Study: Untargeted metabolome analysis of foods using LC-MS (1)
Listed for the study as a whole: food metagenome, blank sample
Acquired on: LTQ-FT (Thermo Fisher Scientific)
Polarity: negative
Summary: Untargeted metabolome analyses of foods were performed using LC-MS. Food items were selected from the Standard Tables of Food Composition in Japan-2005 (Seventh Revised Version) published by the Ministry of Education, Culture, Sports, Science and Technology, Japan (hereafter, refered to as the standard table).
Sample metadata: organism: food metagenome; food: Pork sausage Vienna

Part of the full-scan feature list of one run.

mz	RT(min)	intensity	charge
433.195	9.82	4.0e4	1
1035.363	10.02	6.5e4	1
731.231	10.13	4.1e4	1
549.205	10.21	3.4e5	1
711.257	10.21	3.1e5	1
873.309	10.21	1.8e5	1
775.311	10.21	4.0e4	1
451.206	10.24	6.1e5	1
225.099	10.24	4.5e5	1
387.152	10.24	2.1e5	1
613.259	10.24	1.0e5	1
797.293	10.33	7.5e4	1
925.401	10.33	7.3e4	1
959.346	10.33	6.3e4	1
699.294	10.33	5.9e4	1
473.187	10.35	8.5e5	1
721.275	10.35	3.3e5	1
947.383	10.35	1.0e5	1
635.241	10.35	9.5e4	1
1217.455	10.35	5.9e4	1
883.329	10.35	4.8e4	1
1045.382	10.35	4.2e4	1
487.204	10.35	3.7e4	-
969.365	10.39	1.6e5	1
1037.353	10.39	9.1e4	1
361.074	10.39	5.5e4	1
609.163	10.42	2.6e5	1
541.175	10.42	2.3e5	1
789.263	10.42	2.1e5	1
857.251	10.42	1.5e5	1
1105.340	10.42	6.1e4	1
1173.329	10.42	4.5e4	1
677.150	10.45	2.3e5	1
925.239	10.45	1.5e5	1
293.087	10.45	1.2e5	1
993.226	10.45	1.2e5	1
361.074	10.45	9.4e4	1
745.136	10.49	1.9e5	1
1061.214	10.49	8.6e4	1
813.124	10.52	2.2e5	1
429.061	10.52	1.2e5	-
1129.201	10.52	5.7e4	1
881.112	10.56	2.1e5	1
949.099	10.56	1.7e5	1
497.049	10.56	1.4e5	-
634.027	10.56	4.8e4	-
1101.049	10.56	3.7e4	-
1085.075	10.60	1.2e5	1
655.005	10.60	4.6e4	-
937.086	10.60	4.6e4	-
829.098	10.60	4.2e4	1
451.043	10.60	4.1e4	-
566.040	10.60	4.0e4	-
519.031	10.60	3.5e4	-
1017.087	10.63	1.6e5	1
384.935	10.63	9.6e4	-
361.074	10.63	8.0e4	-
587.018	10.63	4.8e4	-
633.024	10.67	2.8e5	-
1040.948	10.67	1.1e5	-
920.947	10.67	9.9e4	-
1033.060	10.67	6.0e4	1
897.086	10.67	4.3e4	1
768.998	10.70	3.3e5	1
701.010	10.70	2.8e5	1
836.985	10.70	2.7e5	1
565.036	10.70	2.5e5	-
904.973	10.70	2.2e5	1
972.961	10.70	1.7e5	-
648.997	10.70	7.1e4	-
716.984	10.70	6.7e4	1
965.074	10.70	6.4e4	1
581.010	10.70	4.4e4	-
1153.064	10.70	4.1e4	1
722.991	10.70	3.7e4	-
383.056	10.70	3.6e4	-
520.910	10.74	1.5e5	1
316.948	10.74	1.0e5	-
784.971	10.74	9.7e4	-
852.960	10.74	8.3e4	1
1108.936	10.74	5.1e4	-
589.901	10.74	3.6e4	-
792.859	10.77	1.5e5	-
452.923	10.80	1.2e5	1
860.847	10.80	9.1e4	-
248.961	10.80	5.3e4	-
774.954	10.80	3.8e4	-
1124.909	10.80	3.6e4	-
978.918	10.80	3.5e4	-
588.897	10.83	2.7e5	-
656.884	10.83	2.1e5	1
740.845	10.83	7.7e4	-
604.871	10.83	7.4e4	-
928.835	10.83	6.3e4	1
1056.923	10.83	5.2e4	-
973.965	10.83	4.8e4	-
724.871	10.86	1.9e5	1
988.935	10.86	6.8e4	-
672.858	10.86	6.6e4	-
876.820	10.86	5.7e4	-
536.884	10.86	4.6e4	-
808.833	10.88	7.2e4	-
996.822	10.88	3.6e4	-
688.928	10.95	1.2e5	-
824.903	10.95	1.1e5	-
756.915	10.95	1.0e5	-
869.029	10.95	1.0e5	-
1005.005	10.95	8.8e4	-
937.017	10.95	8.7e4	1
892.891	10.95	8.5e4	-
801.042	10.95	7.7e4	-
552.954	10.95	5.8e4	-
1072.992	10.95	4.8e4	-
711.073	10.95	4.8e4	-
908.865	10.95	4.5e4	-
783.240	10.95	4.3e4	-
259.022	10.95	4.1e4	-
733.054	10.95	3.9e4	-
394.997	10.95	3.4e4	-
620.941	10.99	1.1e5	-
1359.432	10.99	8.6e4	1
643.085	10.99	5.8e4	-
960.877	10.99	5.4e4	-
530.972	10.99	4.7e4	-
462.984	10.99	4.7e4	-
598.959	10.99	4.6e4	-
484.967	10.99	3.6e4	-
1197.379	11.03	1.3e5	1
1103.312	11.03	4.0e4	-
458.889	11.07	5.0e4	-
549.021	11.07	4.4e4	-
442.873	11.11	4.2e4	-
652.963	11.11	3.5e4	-
614.803	11.15	1.4e5	-
562.831	11.15	1.0e5	-
494.844	11.15	7.9e4	-
630.819	11.15	6.7e4	-
682.952	11.15	4.8e4	-
374.885	11.15	4.1e4	-
613.796	11.15	4.1e4	-
802.749	11.15	4.0e4	-
816.722	11.15	3.9e4	-
794.903	11.15	3.6e4	-
600.991	11.15	3.5e4	-
465.017	11.15	3.5e4	-
225.099	11.18	2.6e5	1
576.805	11.18	1.9e5	-
456.846	11.18	1.4e5	-
696.763	11.18	1.3e5	-
598.787	11.18	1.3e5	-
554.823	11.18	1.0e5	-
666.774	11.18	1.0e5	-
718.745	11.18	9.9e4	-
404.875	11.18	9.6e4	-
472.862	11.18	9.1e4	-
336.887	11.18	9.0e4	-
674.781	11.18	8.3e4	-
352.903	11.18	8.3e4	-
284.916	11.18	7.7e4	-
524.834	11.18	7.0e4	-
478.828	11.18	6.9e4	-
644.792	11.18	6.6e4	-
434.864	11.18	6.3e4	-
682.790	11.18	5.8e4	-
592.820	11.18	5.8e4	-
652.800	11.18	5.6e4	-
216.929	11.18	5.0e4	-
420.891	11.18	4.8e4	-
734.761	11.18	4.7e4	-
562.994	11.18	4.4e4	-
620.768	11.18	4.2e4	-
387.152	11.18	4.0e4	-
532.841	11.18	3.5e4	-
740.727	11.18	3.4e4	-
925.245	11.20	1.8e5	1
1035.325	11.20	1.7e5	1
1087.297	11.20	1.0e5	1
546.816	11.20	1.0e5	-
584.976	11.20	5.2e4	-
704.934	11.20	5.2e4	-
426.856	11.20	5.1e4	-
540.849	11.20	3.9e4	-
314.905	11.20	3.6e4	-
763.191	11.23	1.6e5	1
891.321	11.23	7.3e4	-
1045.203	11.23	6.7e4	-
993.232	11.23	5.0e4	-
1067.185	11.23	4.1e4	-
873.272	11.26	4.1e5	1
827.267	11.26	1.6e5	1
941.260	11.26	3.9e4	-
863.244	11.29	6.1e5	1
1025.296	11.29	1.5e5	1
779.206	11.29	6.9e4	-
821.150	11.29	4.2e4	-
989.321	11.29	4.2e4	-
701.190	11.32	1.6e6	1
711.219	11.32	9.4e5	1
665.214	11.32	2.4e5	1
931.230	11.32	4.5e4	-
769.178	11.35	1.4e5	1
921.203	11.35	5.8e4	-
827.137	11.35	5.6e4	-
837.165	11.35	4.2e4	-
759.149	11.38	2.3e5	1
817.108	11.38	9.3e4	1
887.093	11.38	4.4e4	-
829.133	11.38	4.1e4	-
885.095	11.38	3.9e4	-
923.200	11.38	3.6e4	-
1003.010	11.38	3.5e4	-
877.063	11.41	7.0e4	-
935.022	11.41	4.9e4	-
454.702	11.41	3.9e4	-
560.591	11.43	6.1e4	-
578.562	11.43	5.8e4	-
729.268	11.43	4.8e4	-
875.067	11.43	4.4e4	-
570.620	11.43	4.2e4	-
584.597	11.43	4.0e4	-
278.830	11.43	3.7e4	-
576.565	11.46	6.6e4	-
268.801	11.46	5.8e4	-
810.396	11.46	5.6e4	-
562.588	11.46	5.5e4	-
674.489	11.46	4.4e4	-
270.798	11.46	4.2e4	-
502.633	11.46	3.8e4	-
558.594	11.46	3.8e4	-
580.559	11.46	3.7e4	-
812.393	11.46	3.7e4	-
442.677	11.46	3.6e4	-
444.674	11.46	3.5e4	-
782.998	11.46	3.4e4	-
830.928	11.48	5.0e4	-
609.123	11.48	4.6e4	-
574.568	11.48	4.5e4	-
383.119	11.48	4.5e4	-
828.368	11.48	4.5e4	-
518.606	11.48	4.2e4	-
826.369	11.48	4.2e4	-
888.887	11.48	4.2e4	-
586.594	11.48	3.9e4	-
266.804	11.48	3.5e4	-
549.167	11.51	4.3e5	1
503.162	11.51	1.9e5	-
607.126	11.51	1.1e5	-
592.539	11.51	4.4e4	-
590.542	11.51	3.7e4	-
690.531	11.54	4.5e4	-
594.536	11.54	4.2e4	-
832.924	11.54	3.5e4	-
715.011	11.56	1.0e5	-
615.068	11.56	1.0e5	-
788.943	11.56	8.9e4	-
772.969	11.56	7.0e4	-
730.985	11.56	6.6e4	-
728.988	11.56	5.8e4	-
673.026	11.56	5.5e4	-
671.030	11.56	5.4e4	-
790.941	11.56	4.9e4	-
613.805	11.56	4.8e4	-
774.966	11.56	4.6e4	-
786.946	11.56	4.3e4	-
665.084	11.56	4.1e4	-
659.049	11.56	3.9e4	-
539.138	11.59	4.5e6	1
597.097	11.59	5.8e5	1
655.056	11.59	1.5e5	1
613.071	11.59	1.5e5	-
517.720	11.59	1.1e5	-
519.215	11.59	1.1e5	-
747.094	11.59	1.0e5	-
562.076	11.59	9.9e4	-
846.081	11.59	7.4e4	-
481.137	11.59	7.1e4	-
713.014	11.59	7.1e4	-
751.780	11.59	5.2e4	-
615.798	11.59	4.9e4	-
560.762	11.59	4.8e4	-
841.134	11.59	4.4e4	-
770.972	11.59	4.4e4	-
480.494	11.59	4.4e4	-
482.104	11.59	4.2e4	-
564.724	11.59	4.1e4	-
840.150	11.59	4.0e4	-
562.956	11.62	1.2e5	-
614.745	11.62	1.2e5	-
686.135	11.62	1.1e5	-
1120.626	11.62	1.0e5	-
1124.128	11.62	9.5e4	-
561.199	11.62	9.2e4	-
1101.267	11.62	9.0e4	-
341.109	11.62	8.7e4	-
1127.653	11.62	7.9e4	-
1122.374	11.62	7.7e4	-
847.077	11.62	7.3e4	-
539.128	11.62	7.2e4	-
563.839	11.62	6.6e4	-
610.570	11.62	6.4e4	-
451.018	11.62	6.3e4	-
835.118	11.62	6.0e4	-
613.696	11.62	6.0e4	-
1125.888	11.62	5.9e4	-
539.125	11.62	5.3e4	-
495.000	11.62	5.2e4	-
601.091	11.62	5.2e4	-
520.719	11.62	4.5e4	-
221.066	11.62	3.6e4	-
688.131	11.62	3.5e4	-
746.090	11.62	3.5e4	-
1129.424	11.62	3.5e4	-
584.038	11.62	3.5e4	-
939.213	11.66	2.6e5	1
435.044	11.66	1.9e5	1
843.105	11.66	1.4e5	-
677.028	11.66	9.5e4	-
793.134	11.66	7.1e4	-
955.187	11.66	6.7e4	-
1103.264	11.66	6.0e4	-
730.155	11.66	5.9e4	-
708.173	11.66	5.7e4	-
526.079	11.66	4.5e4	-
481.781	11.66	4.2e4	-
1043.308	11.69	2.4e5	1
524.082	11.69	9.5e4	-
612.651	11.69	9.4e4	-
1028.251	11.69	7.9e4	1
910.220	11.69	7.6e4	-
1072.273	11.69	6.7e4	-
796.241	11.69	6.5e4	-
780.160	11.69	6.2e4	-
568.103	11.69	5.7e4	-
1132.348	11.69	5.4e4	-
690.545	11.69	5.3e4	-
1034.264	11.69	4.7e4	-
1343.902	11.69	4.7e4	-
613.820	11.69	4.6e4	-
845.086	11.69	4.4e4	-
377.078	11.69	4.3e4	-
1348.941	11.69	4.3e4	-
679.179	11.69	4.2e4	-
394.602	11.69	4.0e4	-
692.146	11.69	3.9e4	-
628.176	11.72	4.0e5	1
634.188	11.72	2.0e5	1
970.293	11.72	1.5e5	1
546.121	11.72	1.0e5	-
866.198	11.72	9.7e4	1
1050.291	11.72	6.0e4	1
557.149	11.72	5.8e4	-
591.138	11.72	4.8e4	-
483.725	11.72	4.8e4	-
999.258	11.72	4.7e4	-
1021.294	11.72	4.2e4	-
955.237	11.72	3.6e4	-
466.124	11.74	7.1e5	1
852.260	11.74	1.8e5	1
1014.313	11.74	1.2e5	1
976.305	11.74	1.1e5	1
967.433	11.74	1.0e5	-
518.466	11.74	6.2e4	-
790.228	11.74	6.0e4	-
1176.367	11.74	4.5e4	-
723.225	11.74	4.5e4	-
977.276	11.74	4.2e4	-
635.159	11.74	4.0e4	-
613.810	11.74	3.6e4	-
657.196	11.74	3.6e4	-
488.162	11.77	2.8e6	1
650.215	11.77	9.6e5	1
808.239	11.77	3.6e5	1
888.237	11.77	1.2e5	-
672.197	11.77	1.0e5	-
812.267	11.77	9.0e4	1
146.046	11.77	8.2e4	-
510.144	11.77	6.9e4	-
745.264	11.77	3.6e4	-
884.254	11.80	7.6e4	-
608.121	11.80	7.1e4	-
1172.396	11.80	6.7e4	-
1354.022	11.80	4.9e4	-
696.188	11.80	4.8e4	-
1154.386	11.80	4.5e4	-
450.508	11.80	4.5e4	-
1110.299	11.80	4.0e4	-
326.109	11.80	3.9e4	-
890.232	11.80	3.8e4	-
1087.381	11.80	3.7e4	-
830.278	11.83	2.9e5	1
992.332	11.83	1.7e5	1
215.032	11.83	1.2e5	-
683.225	11.83	1.2e5	-
516.976	11.83	8.8e4	-
675.756	11.83	8.6e4	-
991.385	11.83	6.7e4	-
969.345	11.83	5.5e4	-
950.237	11.83	5.2e4	-
1038.305	11.83	4.9e4	-
671.968	11.83	4.9e4	-
